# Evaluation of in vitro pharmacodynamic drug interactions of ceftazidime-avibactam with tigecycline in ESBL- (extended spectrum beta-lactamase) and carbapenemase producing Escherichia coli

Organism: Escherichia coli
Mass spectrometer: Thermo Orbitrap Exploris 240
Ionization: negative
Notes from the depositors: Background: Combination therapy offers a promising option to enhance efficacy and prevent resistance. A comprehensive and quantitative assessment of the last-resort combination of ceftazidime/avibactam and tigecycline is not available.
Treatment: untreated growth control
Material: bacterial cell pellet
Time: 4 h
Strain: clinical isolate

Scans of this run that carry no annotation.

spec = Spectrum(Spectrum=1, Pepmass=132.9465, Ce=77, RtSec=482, peaks=[(59.0138,100),(70.0470,17)])

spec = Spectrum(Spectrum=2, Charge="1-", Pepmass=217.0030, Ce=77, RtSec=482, peaks=[(59.0139,100),(60.9113,4),(68.6082,4),(70.1122,4),(98.5833,4),(174.9928,25)])

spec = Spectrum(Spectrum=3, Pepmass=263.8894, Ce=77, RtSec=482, peaks=[(70.4379,74),(74.5229,71),(84.1905,66),(84.9471,100),(94.5266,81),(162.3609,72)])

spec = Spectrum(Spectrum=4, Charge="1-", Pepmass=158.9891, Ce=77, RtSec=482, peaks=[(59.0139,100),(61.0182,6),(114.9208,4)])

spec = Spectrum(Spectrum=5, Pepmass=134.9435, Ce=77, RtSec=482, peaks=[(45.0454,37),(59.0139,100)])

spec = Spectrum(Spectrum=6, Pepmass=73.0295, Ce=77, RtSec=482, peaks=[(61.8019,10),(73.0295,100)])

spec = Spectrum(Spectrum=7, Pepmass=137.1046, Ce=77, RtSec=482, peaks=[(61.0237,6),(93.0346,10),(93.0464,5),(137.1046,100)])

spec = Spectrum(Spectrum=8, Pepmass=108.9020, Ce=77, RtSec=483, peaks=[(49.7411,27),(55.5254,26),(108.9022,100)])

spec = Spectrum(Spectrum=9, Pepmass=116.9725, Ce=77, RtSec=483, peaks=[(59.0140,4),(71.0505,4),(73.0296,100),(99.0091,9)])

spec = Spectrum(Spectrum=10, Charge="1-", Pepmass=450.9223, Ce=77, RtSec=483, peaks=[(59.0139,100),(149.9469,2),(156.9912,32),(164.9580,2),(410.7113,2)])

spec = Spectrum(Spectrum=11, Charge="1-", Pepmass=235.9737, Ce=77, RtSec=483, peaks=[(59.0138,100),(83.9048,9),(98.9410,8),(116.9176,8),(121.0945,9)])

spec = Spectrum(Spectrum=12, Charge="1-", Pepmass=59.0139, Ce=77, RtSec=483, peaks=[(59.0141,100)])

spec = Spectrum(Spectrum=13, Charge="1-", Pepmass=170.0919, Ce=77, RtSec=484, peaks=[(72.0094,43),(80.0451,19),(97.0761,22),(153.0652,100),(170.0927,63)])

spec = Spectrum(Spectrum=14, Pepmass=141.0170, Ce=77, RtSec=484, peaks=[(59.0139,100)])

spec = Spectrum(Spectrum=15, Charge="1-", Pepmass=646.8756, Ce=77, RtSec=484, peaks=[(85.5199,3),(105.5903,3),(156.9910,100),(166.9225,3),(208.2698,3)])

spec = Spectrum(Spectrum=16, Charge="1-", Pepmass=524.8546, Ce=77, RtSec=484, peaks=[(56.0357,14),(59.0140,46),(132.9467,100),(156.9924,16),(297.6938,11)])

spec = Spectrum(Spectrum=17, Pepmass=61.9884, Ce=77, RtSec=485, peaks=[(45.9935,7),(61.9885,100)])

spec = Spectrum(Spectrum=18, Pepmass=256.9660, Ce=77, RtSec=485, peaks=[(59.0139,100),(72.0899,4),(78.0907,4),(158.0382,4)])

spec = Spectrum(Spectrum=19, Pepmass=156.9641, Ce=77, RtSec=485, peaks=[(59.0139,100)])

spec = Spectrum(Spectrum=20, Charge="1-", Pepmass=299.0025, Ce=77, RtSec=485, peaks=[(59.0139,100),(120.8789,14),(155.8739,16),(201.0265,58)])

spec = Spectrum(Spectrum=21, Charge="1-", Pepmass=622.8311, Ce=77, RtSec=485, peaks=[(71.5885,9),(132.3480,10),(132.9467,100),(156.9912,29),(299.3962,9),(472.0359,11)])

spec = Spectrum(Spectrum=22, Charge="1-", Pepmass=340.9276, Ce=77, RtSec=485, peaks=[(51.8097,19),(59.0138,100),(59.3743,18),(90.8321,18),(93.5577,16),(145.7891,20),(166.6340,19),(203.9300,19),(296.4772,18)])

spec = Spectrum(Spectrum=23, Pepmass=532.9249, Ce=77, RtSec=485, peaks=[(59.0139,100),(141.0172,72),(156.9920,18),(190.0502,14),(238.0314,14),(482.5445,15)])

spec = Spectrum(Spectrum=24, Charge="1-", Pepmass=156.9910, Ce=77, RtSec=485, peaks=[(59.0139,100)])

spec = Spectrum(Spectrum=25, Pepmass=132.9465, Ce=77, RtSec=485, peaks=[(42.9649,8),(59.0138,100)])

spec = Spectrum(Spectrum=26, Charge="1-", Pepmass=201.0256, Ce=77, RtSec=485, peaks=[(59.0139,100),(157.0364,6),(201.0267,5)])

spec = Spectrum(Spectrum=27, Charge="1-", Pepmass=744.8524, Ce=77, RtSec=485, peaks=[(94.1571,3),(156.9910,100),(227.1110,3),(468.7848,3)])

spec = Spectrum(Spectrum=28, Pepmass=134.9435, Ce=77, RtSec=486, peaks=[(56.9609,19),(59.0138,100),(92.0258,28)])

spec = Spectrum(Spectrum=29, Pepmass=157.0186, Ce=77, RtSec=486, peaks=[(59.0139,100)])

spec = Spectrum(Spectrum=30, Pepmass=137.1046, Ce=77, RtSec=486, peaks=[(46.0511,6),(65.0204,6),(93.0345,6),(137.1045,100)])

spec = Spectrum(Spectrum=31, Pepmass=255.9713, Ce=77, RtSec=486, peaks=[(54.8838,17),(59.0139,100),(60.0173,45),(64.4716,15),(69.5738,14),(75.7422,14),(194.4558,15)])

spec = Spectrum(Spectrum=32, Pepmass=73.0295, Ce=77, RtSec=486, peaks=[(60.0492,14),(73.0296,100)])

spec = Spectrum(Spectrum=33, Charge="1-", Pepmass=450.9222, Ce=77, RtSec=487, peaks=[(59.0139,100),(156.9911,46)])

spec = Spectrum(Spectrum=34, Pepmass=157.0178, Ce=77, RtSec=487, peaks=[(59.0139,100)])

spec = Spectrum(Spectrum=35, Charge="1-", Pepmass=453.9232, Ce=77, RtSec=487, peaks=[(59.0138,100),(129.0400,21),(156.9915,24),(158.9897,24)])

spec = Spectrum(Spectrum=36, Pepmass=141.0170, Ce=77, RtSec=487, peaks=[(59.0139,100)])

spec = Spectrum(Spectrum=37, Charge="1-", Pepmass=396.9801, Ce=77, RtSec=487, peaks=[(50.9375,22),(59.0140,100),(201.0262,97),(235.0715,21)])

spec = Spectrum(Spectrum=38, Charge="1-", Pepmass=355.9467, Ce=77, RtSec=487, peaks=[(59.0139,83),(60.0172,50),(61.9885,100),(70.0680,36),(171.9021,36)])

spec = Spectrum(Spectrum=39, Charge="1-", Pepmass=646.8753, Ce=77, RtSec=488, peaks=[(86.8674,3),(121.0046,3),(156.9910,100),(344.3163,3),(416.6613,3)])

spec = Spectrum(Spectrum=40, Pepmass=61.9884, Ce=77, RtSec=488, peaks=[(43.9660,1),(45.9935,6),(61.9884,100)])
